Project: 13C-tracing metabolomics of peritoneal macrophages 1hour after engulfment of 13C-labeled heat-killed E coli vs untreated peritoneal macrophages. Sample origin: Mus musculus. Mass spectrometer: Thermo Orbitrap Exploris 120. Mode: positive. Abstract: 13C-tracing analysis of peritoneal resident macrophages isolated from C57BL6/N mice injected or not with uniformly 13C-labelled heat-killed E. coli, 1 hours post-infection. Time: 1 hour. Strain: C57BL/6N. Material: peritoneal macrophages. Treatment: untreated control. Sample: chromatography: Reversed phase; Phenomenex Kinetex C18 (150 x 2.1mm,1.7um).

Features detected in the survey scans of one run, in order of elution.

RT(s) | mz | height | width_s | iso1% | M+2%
186 | 204.124 | 8.3e4 | 3 | - | -
186 | 233.151 | 7.1e4 | 2 | - | -
187 | 99.056 | 1.3e6 | 4 | 4 | -
187 | 97.076 | 1.0e6 | 3 | - | -
187 | 111.092 | 9.3e5 | 3 | - | -
187 | 113.071 | 8.7e5 | 2 | - | -
187 | 101.071 | 7.7e5 | 3 | - | -
187 | 151.098 | 4.2e5 | 3 | - | -
187 | 167.129 | 4.2e5 | 3 | - | -
187 | 113.108 | 3.8e5 | 3 | - | -
187 | 155.129 | 3.3e5 | 3 | - | -
187 | 109.076 | 1.6e5 | 5 | - | -
187 | 196.156 | 1.3e5 | 4 | - | -
187 | 208.156 | 1.2e5 | 4 | - | -
187 | 543.387 | 1.1e5 | 2 | - | -
187 | 170.093 | 8.4e4 | 3 | - | -
187 | 210.171 | 6.8e4 | 4 | - | -
187 | 126.103 | 1.1e6 | 3 | 6 | -
187 | 110.071 | 1.1e6 | 3 | 5 | -
187 | 112.087 | 7.3e5 | 3 | 5 | -
187 | 153.113 | 7.2e5 | 3 | 9 | -
187 | 101.035 | 6.3e5 | 3 | - | -
187 | 136.087 | 2.7e5 | 3 | - | -
187 | 169.145 | 2.3e5 | 3 | - | -
187 | 129.066 | 2.3e5 | 3 | - | -
187 | 152.118 | 2.1e5 | 3 | - | -
187 | 95.061 | 1.9e5 | 3 | - | -
187 | 464.831 | 1.5e5 | 2 | 29 | -
187 | 154.134 | 1.5e5 | 3 | - | -
187 | 179.093 | 1.4e5 | 3 | - | -
187 | 202.109 | 1.1e5 | 3 | - | -
187 | 206.140 | 9.7e4 | 3 | - | -
187 | 499.361 | 1.3e5 | 2 | - | -
187 | 467.308 | 9.4e4 | 1 | 65 | -
187 | 99.092 | 4.0e5 | 3 | - | -
187 | 122.071 | 3.8e5 | 3 | - | -
187 | 138.103 | 3.3e5 | 3 | - | -
187 | 140.082 | 3.2e5 | 3 | - | -
187 | 123.079 | 2.9e5 | 3 | - | -
187 | 140.118 | 2.3e5 | 3 | - | -
187 | 70.065 | 2.0e5 | 3 | - | -
187 | 101.108 | 2.0e5 | 2 | - | -
187 | 131.082 | 2.0e5 | 3 | - | -
187 | 125.107 | 1.8e5 | 3 | - | -
187 | 114.103 | 1.8e5 | 3 | - | -
187 | 115.050 | 1.6e5 | 3 | - | -
187 | 98.072 | 1.5e5 | 3 | - | -
187 | 142.098 | 1.4e5 | 3 | - | -
187 | 103.087 | 1.3e5 | 3 | - | -
187 | 107.061 | 1.2e5 | 5 | - | -
187 | 96.068 | 1.2e5 | 3 | - | -
187 | 119.082 | 1.0e5 | 3 | - | -
187 | 142.134 | 1.0e5 | 3 | - | -
187 | 125.090 | 8.6e4 | 3 | - | -
187 | 137.082 | 8.5e4 | 3 | - | -
187 | 139.098 | 8.1e4 | 3 | - | -
187 | 127.087 | 7.2e4 | 3 | - | -
187 | 154.097 | 7.2e4 | 3 | - | -
188 | 455.334 | 1.0e5 | 2 | - | -
188 | 542.353 | 6.8e4 | 2 | 67 | -
188 | 148.087 | 8.4e4 | 3 | - | -
188 | 642.211 | 7.1e4 | 2 | 53 | -
189 | 110.522 | 9.3e4 | 3 | - | -
189 | 526.026 | 7.0e4 | 1 | 93 | -
189 | 758.009 | 1.2e5 | 2 | 76 | -
190 | 513.002 | 8.6e4 | 1 | 76 | -
190 | 675.161 | 1.2e5 | 3 | 56 | 34
191 | 735.996 | 1.9e5 | 2 | 80 | -
191 | 733.519 | 1.4e5 | 1 | 63 | -
191 | 670.206 | 1.3e5 | 3 | 49 | -
191 | 738.474 | 8.2e4 | 2 | 85 | -
191 | 617.119 | 2.5e5 | 5 | 46 | 31
191 | 730.570 | 1.3e5 | 2 | 42 | -
191 | 790.560 | 9.7e4 | 32 | - | -
191 | 735.524 | 9.4e4 | 2 | - | -
191 | 711.505 | 1.4e5 | 2 | 73 | -
191 | 479.269 | 6.6e4 | 1 | - | -
191 | 612.164 | 3.7e5 | 3 | 48 | 29
191 | 713.983 | 2.8e5 | 2 | 62 | -
191 | 716.461 | 1.3e5 | 2 | 71 | -
192 | 101.071 | 4.4e5 | 2 | - | -
192 | 686.542 | 1.3e5 | 2 | 37 | -
192 | 99.056 | 9.0e5 | 1 | - | -
192 | 124.087 | 8.3e5 | 2 | 6 | -
192 | 110.071 | 6.2e5 | 2 | - | -
192 | 691.970 | 3.5e5 | 2 | 77 | -
192 | 689.492 | 2.4e5 | 2 | 70 | -
192 | 694.448 | 2.2e5 | 1 | 73 | -
192 | 471.366 | 1.5e5 | 4 | 26 | -
192 | 691.497 | 9.3e4 | 2 | 44 | -
192 | 110.522 | 7.6e4 | 4 | - | -
193 | 633.151 | 2.2e5 | 2 | 56 | 29
193 | 647.471 | 1.3e5 | 2 | 30 | -
193 | 669.957 | 4.4e5 | 2 | 75 | -
193 | 667.479 | 3.2e5 | 2 | 74 | -
193 | 628.195 | 2.2e5 | 2 | 59 | 30
193 | 642.515 | 1.7e5 | 2 | 35 | -
194 | 672.436 | 2.0e5 | 2 | 79 | -
194 | 101.035 | 6.8e5 | 2 | - | -
194 | 151.098 | 3.4e5 | 4 | - | -
